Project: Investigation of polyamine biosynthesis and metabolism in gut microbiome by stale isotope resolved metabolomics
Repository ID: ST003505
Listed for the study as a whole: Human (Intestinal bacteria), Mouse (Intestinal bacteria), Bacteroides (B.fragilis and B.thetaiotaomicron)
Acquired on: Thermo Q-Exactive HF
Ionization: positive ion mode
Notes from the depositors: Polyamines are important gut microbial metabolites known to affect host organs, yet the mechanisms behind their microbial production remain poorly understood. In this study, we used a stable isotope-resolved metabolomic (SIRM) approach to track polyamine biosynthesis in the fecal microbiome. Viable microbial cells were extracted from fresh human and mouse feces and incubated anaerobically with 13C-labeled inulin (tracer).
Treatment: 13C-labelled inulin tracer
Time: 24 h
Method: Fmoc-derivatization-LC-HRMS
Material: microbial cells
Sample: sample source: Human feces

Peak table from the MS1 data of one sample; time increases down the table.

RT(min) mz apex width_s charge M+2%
16.54 116.9720 2.4e6 7 - -
16.54 254.9679 8.3e5 12 - -
16.54 157.9882 7.8e5 7 - -
16.54 140.9752 7.3e5 10 - -
16.54 161.9694 5.7e5 11 - -
16.54 140.9953 5.1e5 11 - -
16.55 90.5072 8.2e5 4 - -
16.55 98.0139 1.3e6 4 - -
16.55 135.9697 5.0e5 9 - -
16.56 252.9725 2.1e6 14 - -
16.56 81.0704 1.5e6 8 - -
16.56 118.9674 1.1e6 10 - -
16.56 88.5036 1.0e6 9 - -
16.56 114.9565 6.4e5 10 - -
16.57 78.9992 5.8e5 3 - -
16.57 270.9830 5.5e5 13 - -
16.57 109.0195 4.7e5 12 - -
16.57 89.0601 2.3e6 9 - -
16.57 131.1560 1.7e6 9 - -
16.57 144.9566 6.7e5 11 - -
16.57 253.9703 5.5e5 12 - -
16.57 229.9567 5.1e5 15 - -
16.58 111.5193 2.7e6 6 1 -
16.58 98.0140 2.0e6 8 - -
16.58 82.5376 1.8e6 1 - -
16.58 184.9854 1.3e6 11 - -
16.58 99.5314 1.2e6 1 - -
16.58 94.0455 7.4e5 2 - -
16.58 113.0168 6.0e5 2 - -
16.58 136.0214 1.7e6 15 - -
16.58 112.9669 1.2e6 14 - -
16.59 89.0602 2.3e6 2 - -
16.59 140.9617 5.1e5 7 - -
16.61 88.1125 3.0e6 5 - -
16.61 79.0548 1.3e6 10 - -
16.61 130.1187 1.2e6 2 1 -
16.62 116.9621 2.9e6 4 - -
16.63 130.1199 1.1e6 3 - -
16.63 99.5315 1.1e6 3 - -
16.63 125.9862 9.7e5 10 - -
16.63 88.0236 4.8e5 2 - -
16.63 89.0602 2.5e6 2 - -
16.63 98.5124 1.2e6 5 - -
16.63 102.0916 7.4e5 53 - -
16.63 79.0184 5.0e5 3 - -
16.65 193.9734 5.9e5 15 - -
16.66 100.5108 2.8e6 1 - -
16.66 91.0394 1.5e6 15 - -
16.66 130.1990 1.1e6 4 - -
16.66 89.0601 2.6e6 3 - -
16.66 79.0548 1.5e6 4 - -
16.66 84.9602 6.3e5 10 - -
16.67 229.9943 5.2e5 12 - -
16.67 121.1013 4.7e5 12 - -
16.68 130.1186 1.2e6 2 - -
16.69 90.5263 1.4e6 2 - -
16.69 140.9510 1.2e6 28 - -
16.69 88.0236 6.6e5 2 - -
16.70 81.0704 1.8e6 8 - -
16.70 211.9838 9.1e5 23 - -
16.70 234.9998 5.6e5 13 - -
16.70 118.0652 8.6e5 6 - -
16.71 136.0214 1.7e6 4 - -
16.71 101.0964 1.4e6 14 - -
16.72 104.0497 2.2e6 3 1 -
16.72 116.0528 1.7e6 26 - -
16.73 81.0704 2.0e6 3 - -
16.73 130.1990 1.0e6 5 - -
16.73 224.1277 1.0e6 47 - -
16.74 120.0237 1.2e6 5 - -
16.74 114.0915 3.0e6 10 - -
16.74 91.0394 1.3e6 2 - -
16.74 130.1182 9.4e5 2 - -
16.75 89.0601 2.6e6 7 - -
16.76 104.0497 2.4e6 2 - -
16.76 205.0857 1.7e6 213 - -
16.76 91.0394 1.6e6 5 - -
16.76 79.0548 1.5e6 5 - -
16.76 115.1119 1.0e6 32 - -
16.76 130.1196 1.0e6 3 - -
16.77 118.0863 8.5e5 37 - -
16.77 199.1802 5.2e5 208 - -
16.77 101.0964 1.4e6 5 - -
16.79 99.5314 5.1e5 2 - -
16.79 120.0237 1.9e6 4 - -
16.79 275.2577 5.2e5 213 1 -
16.81 131.1568 1.2e6 3 - -
16.81 104.0497 2.9e6 3 - -
16.81 81.0704 2.1e6 4 - -
16.81 136.0214 1.7e6 3 - -
16.81 79.0548 1.6e6 2 - -
16.82 139.1116 1.6e6 45 - -
16.82 280.1620 7.2e5 211 - -
16.82 87.0445 6.1e5 34 - -
16.83 88.1125 2.6e6 5 - -
16.83 80.0500 1.5e6 12 - -
16.83 97.0651 4.8e5 81 - -
16.84 120.0237 2.2e6 4 1 3
16.85 130.1990 9.3e5 4 - -
16.85 295.2871 8.4e5 7 - -
16.85 355.1282 7.0e5 2 1 -
16.86 114.0915 2.8e6 5 - -
16.86 130.1180 8.6e5 3 - -
16.87 81.0704 2.2e6 5 - -
16.89 130.0081 2.0e6 10 - -
16.89 136.0214 1.9e6 4 - -
16.89 391.2836 1.2e6 211 - -
16.90 214.0893 1.2e6 212 - -
16.90 130.1989 9.8e5 4 - -
16.92 136.0214 1.8e6 3 - -
16.93 120.0237 2.4e6 4 1 -
16.93 159.0650 7.8e5 208 - -
16.93 143.0394 2.6e6 19 - -
16.93 88.1125 2.4e6 3 - -
16.94 114.0915 2.9e6 14 - -
16.94 373.3030 1.2e6 20 - -
16.94 150.0265 1.1e6 58 - -
16.95 116.0528 1.8e6 18 - -
16.95 79.0548 1.7e6 2 - -
16.95 91.0394 1.4e6 2 - -
16.95 85.0653 9.5e5 52 - -
16.95 87.0809 7.3e5 41 - -
16.98 153.1272 2.9e6 35 - -
16.98 136.0214 1.8e6 7 - -
16.98 88.1125 2.4e6 2 - -
16.99 102.0133 1.4e6 46 - -
16.99 130.1990 8.8e5 5 - -
16.99 161.0499 8.7e5 32 - -
17.00 81.0704 2.1e6 5 - -
17.01 130.1641 1.9e6 6 - -
17.02 130.1187 8.8e5 3 - -
17.02 115.9642 6.1e5 12 - -
17.03 88.1125 2.2e6 9 - -
17.03 88.0761 4.8e5 47 - -
17.04 130.1641 1.9e6 35 1 -
17.05 130.0081 2.5e6 16 - -
17.05 81.0704 2.2e6 7 - -
17.05 106.9922 1.2e6 9 - -
17.05 148.0183 6.8e5 55 - -
17.06 130.1651 1.7e6 2 - -
17.06 130.1988 7.2e5 4 - -
17.06 120.0237 2.8e6 14 - -
17.06 99.5125 7.8e5 3 - -
17.09 89.0602 2.8e6 6 - -
17.09 83.0860 6.4e5 42 - -
17.09 136.0214 1.8e6 4 1 -
17.09 143.0394 1.6e6 3 - -
17.10 158.9611 5.7e5 7 - -
17.11 79.0548 1.8e6 7 - -
17.11 176.0132 8.1e5 193 - -
17.11 149.0448 6.1e5 47 - -
17.12 99.5125 6.9e5 6 - -
17.13 130.1990 6.5e5 5 1 -
17.15 114.0915 2.5e6 1 - -
17.15 143.0394 2.0e6 5 1 -
17.15 136.0214 1.9e6 4 - -
17.16 88.1125 1.8e6 2 - -
17.17 87.0445 5.7e5 26 - -
17.17 113.9638 1.7e6 10 - -
17.19 130.0081 1.8e6 2 - -
17.20 81.0704 2.1e6 8 - -
17.20 88.1125 1.8e6 6 - -
17.20 91.0394 1.6e6 7 - -
17.20 131.1567 6.5e5 2 - -
17.21 79.0548 1.7e6 3 - -
17.21 116.0528 1.6e6 4 - -
17.22 130.1990 6.2e5 4 - -
17.22 136.0214 1.8e6 9 - -
17.22 91.0394 1.6e6 4 - -
17.24 98.5124 2.7e6 5 - -
17.24 114.0915 2.6e6 2 - -
17.24 143.0394 1.5e6 8 1 -
17.24 130.9662 8.2e5 9 - -
17.24 130.1189 5.7e5 3 1 -
17.25 80.0500 1.1e6 5 - -
17.25 99.5126 6.0e5 7 - -
17.25 79.0548 1.9e6 2 - -
17.26 89.0602 2.7e6 7 - -
17.27 130.1541 1.5e6 14 - -
17.27 79.0549 1.3e6 2 - -
17.27 130.1990 5.1e5 5 - -
17.28 130.9662 9.8e5 2 - -
17.29 104.0497 2.7e6 1 1 -
17.29 130.0081 1.6e6 4 - -
17.29 91.0394 1.6e6 2 - -
17.29 130.1549 1.5e6 8 - -
17.30 114.0915 2.7e6 7 - -
17.30 88.1125 1.4e6 3 - -
17.30 106.9922 9.5e5 3 - -
17.31 130.9662 1.1e6 2 - -
17.32 115.1119 1.2e6 39 - -
17.33 141.9584 1.6e6 8 - -
17.33 130.1195 5.0e5 2 1 -
17.34 99.5126 5.2e5 5 - -
17.35 120.0237 2.0e6 5 - -
17.35 130.9662 1.4e6 2 - -
17.35 148.9768 7.0e5 9 - -
17.35 80.0500 1.2e6 4 - -
17.36 139.1116 1.5e6 17 - -
17.37 79.0548 1.8e6 5 - -
17.37 116.0527 1.7e6 10 - -
17.37 101.0964 1.4e6 8 - -
17.37 106.9922 9.9e5 23 - -
17.37 130.9662 1.3e6 2 - -
17.38 135.1166 1.2e6 57 - -
17.38 130.1187 4.7e5 3 - -
17.39 136.0214 1.7e6 6 - -
17.39 143.0394 1.1e6 2 - -
17.41 81.0704 2.2e6 6 - -
17.41 79.0548 1.7e6 4 - -
17.41 83.0860 6.7e5 13 - -
17.41 141.9584 2.2e6 3 - -
17.41 128.9508 2.2e6 3 - -
17.42 88.1125 1.2e6 1 - -
17.42 148.9768 7.2e5 5 - -
17.42 91.0394 1.7e6 3 - -
17.43 130.1543 1.1e6 3 - -
17.44 101.0964 1.5e6 6 - -
17.45 88.1125 1.2e6 3 - -
17.46 136.0214 1.8e6 10 - -
17.46 95.0859 6.4e5 57 - -
17.47 137.1322 8.6e5 60 - -
17.47 130.9662 1.7e6 6 - -
17.48 102.1280 2.1e6 3 - -
17.48 148.9768 7.6e5 5 - -
17.48 102.0916 6.8e5 12 - -
17.49 108.0527 9.5e5 24 - -
17.49 149.0447 6.2e5 5 - -
17.50 89.0602 2.9e6 8 - -
17.50 141.9584 2.6e6 5 - -
17.50 85.0653 9.1e5 7 - -
17.50 80.0500 1.1e6 26 - -
17.50 113.0963 5.4e5 86 - -
17.51 114.0915 2.6e6 50 - -
17.51 101.0964 1.5e6 2 - -
17.51 130.1542 1.2e6 10 - -
17.51 131.9740 1.0e6 14 - -
17.52 91.0395 1.8e6 2 - -
17.53 87.0809 7.9e5 23 - -
17.53 95.0859 5.5e5 3 1 -
17.53 81.0704 2.2e6 3 - -
17.53 130.0080 1.6e6 12 - -
17.53 100.0841 5.3e5 83 - -
17.54 91.0394 1.8e6 2 - -
17.54 79.0548 1.8e6 6 - -
17.54 116.0527 1.6e6 3 1 5
17.55 85.0653 9.0e5 4 - -
17.55 182.9850 4.9e5 38 - -
17.56 159.9689 1.3e6 49 - -
17.56 111.9685 5.5e5 43 - -
17.57 130.9662 2.1e6 10 1 -
17.57 81.0704 2.0e6 1 - -
17.57 130.1548 1.0e6 2 - -
17.57 149.0447 6.1e5 4 - -
17.57 87.0045 5.7e5 18 - -
17.58 101.0964 1.5e6 7 - -
17.58 95.0859 5.7e5 10 - -
17.58 139.1115 1.4e6 5 - -
17.59 81.0704 2.1e6 2 1 -
17.59 130.0080 1.3e6 5 - -
17.59 83.0860 7.5e5 9 - -
17.60 148.9768 8.3e5 5 - -
17.61 83.0860 7.1e5 1 - -
17.61 227.9561 5.1e5 42 - -
17.62 91.0394 1.6e6 2 - -
17.62 139.1115 1.4e6 2 - -
17.62 130.1541 1.1e6 4 - -
17.62 176.9717 6.3e5 85 - -
17.63 79.0548 1.8e6 5 - -
17.63 109.1014 5.6e5 95 - -
17.64 83.0860 6.5e5 4 - -
17.64 131.1566 4.8e5 2 1 -
17.65 137.0595 6.3e5 100 - -
17.65 101.0963 1.4e6 1 - -
17.66 130.1541 1.0e6 9 - -
17.66 99.0140 5.8e5 34 - -
17.67 250.9721 8.7e5 55 - -
17.67 87.0809 8.0e5 7 - -
17.67 101.0964 1.5e6 4 - -
17.67 87.0045 6.1e5 5 - -
17.68 102.0916 6.7e5 10 - -
17.68 149.0447 6.2e5 4 - -
17.69 102.1280 1.9e6 14 - -
17.70 130.9662 2.1e6 8 - -
17.70 139.1115 1.5e6 8 - -
17.70 131.9740 1.2e6 35 - -
17.70 150.0265 9.4e5 22 - -
17.70 148.9768 8.2e5 4 - -
17.70 87.0045 6.2e5 5 - -
17.70 97.5147 5.0e5 37 - -
17.71 101.0963 1.4e6 1 - -
17.71 149.0447 5.9e5 1 - -
17.71 87.0445 5.8e5 13 - -
17.72 91.0394 1.8e6 8 - -
17.73 130.0080 1.3e6 3 - -
17.73 137.1323 9.7e5 103 - -
17.73 121.1012 9.6e5 41 - -
17.73 136.0213 1.8e6 3 - -
17.73 149.0446 5.1e5 1 - -
17.74 141.9584 3.0e6 25 - -
17.75 101.0964 1.6e6 4 - -
17.75 79.0548 1.9e6 2 - -
17.75 87.0809 8.0e5 21 - -
17.75 149.0447 6.2e5 1 - -
17.76 130.0080 1.2e6 1 - -
17.76 130.1549 8.4e5 6 - -
17.76 83.0860 7.0e5 7 - -
17.77 81.0704 2.2e6 5 - -
17.77 130.9662 1.9e6 4 - -
17.77 136.0214 1.8e6 2 - -
17.77 85.0653 9.3e5 20 - -
17.77 97.1015 6.6e5 62 - -
17.78 79.0548 1.9e6 5 - -
17.78 148.9768 7.8e5 3 - -
17.79 139.1115 1.4e6 4 - -
17.79 130.0080 1.3e6 2 - -
17.80 101.0964 1.5e6 2 - -
17.80 123.1169 5.0e5 97 - -
17.81 136.0214 1.7e6 24 - -
17.81 135.1166 1.4e6 18 - -
17.81 115.1118 1.2e6 11 - -
17.81 87.0445 5.6e5 5 - -
17.81 81.0704 2.2e6 2 - -
17.81 87.0045 5.4e5 4 - -
17.82 139.1115 1.4e6 2 - -
17.82 130.0080 1.3e6 2 - -
17.82 121.1012 8.8e5 11 1 -
17.82 149.0447 6.1e5 6 - -
17.83 148.9768 9.0e5 8 - -
17.85 79.0548 1.8e6 4 - -
17.85 91.0394 1.8e6 3 - -
17.85 80.0500 9.4e5 4 - -
17.86 99.5125 5.1e5 11 - -
17.86 135.1166 1.2e6 2 - -
17.86 106.9922 8.8e5 56 - -
17.86 149.9773 7.2e5 90 - -
17.87 88.1125 8.0e5 3 - -
17.87 81.0704 2.2e6 3 - -
17.87 101.0964 1.5e6 2 - -
17.88 95.0859 5.7e5 12 - -
17.88 87.0445 5.5e5 7 - -
17.89 139.1116 1.5e6 14 - -
17.90 88.1125 8.0e5 9 - -
17.90 130.9663 1.8e6 8 - -
17.90 120.0237 1.3e6 2 - -
17.90 149.0447 6.0e5 2 - -
17.93 149.0447 5.9e5 4 - -
17.93 91.0394 1.6e6 4 - -
17.94 81.0704 2.1e6 3 - -
17.94 135.1167 1.3e6 10 - -
17.94 127.1119 7.4e5 89 - -
17.95 83.0860 6.8e5 12 - -
17.95 95.0859 5.2e5 3 - -
17.95 91.0394 1.8e6 5 - -
17.95 115.1119 1.1e6 8 - -
17.95 80.0500 9.8e5 4 - -
17.95 130.1540 7.8e5 4 1 -
17.97 120.0237 1.3e6 3 - -
17.97 148.9768 8.4e5 6 - -
17.99 101.0965 1.5e6 2 - -
17.99 88.0761 5.0e5 54 - -
18.00 130.1541 7.9e5 10 - -
18.00 149.0447 5.8e5 1 - -
18.01 121.1013 7.8e5 7 - -
18.01 80.0500 9.4e5 3 - -
18.01 100.0841 5.2e5 13 - -
18.02 130.9663 1.8e6 6 - -
18.02 149.0447 5.4e5 2 - -
18.03 130.1549 6.4e5 7 - -
18.03 102.1280 1.4e6 6 - -
18.03 80.0500 9.7e5 2 - -
18.03 102.0133 7.5e5 14 - -
18.04 87.0809 7.3e5 3 - -
18.06 148.9768 7.6e5 6 - -
18.06 102.0916 6.5e5 23 - -
18.07 149.0447 5.9e5 5 - -
18.07 135.1167 1.3e6 5 - -
18.07 372.1004 9.3e5 182 - -
18.07 121.1013 7.8e5 8 - -
18.07 143.1066 4.7e5 194 - -
18.10 130.9663 1.6e6 5 - -
18.10 143.0394 8.6e5 34 - -
18.10 141.9585 1.7e6 6 - -
18.10 101.0964 1.5e6 2 - -
18.10 80.0500 9.8e5 4 - -
18.11 81.0704 2.3e6 9 - -
18.11 130.0080 1.4e6 16 - -
18.11 143.1429 8.8e5 169 - -
18.11 79.0548 1.9e6 7 - -
18.12 102.1280 1.3e6 3 - -
18.12 130.1539 6.7e5 5 - -
18.13 116.0527 1.9e6 48 1 5
18.13 87.0809 8.0e5 16 - -
18.13 139.1116 1.4e6 23 - -
18.13 130.0080 1.4e6 3 - -
18.13 127.1118 7.2e5 22 - -
18.14 81.0704 2.1e6 2 - -
18.14 120.0237 1.5e6 16 - -
18.14 115.1119 1.1e6 9 - -
18.14 108.0527 1.0e6 18 - -
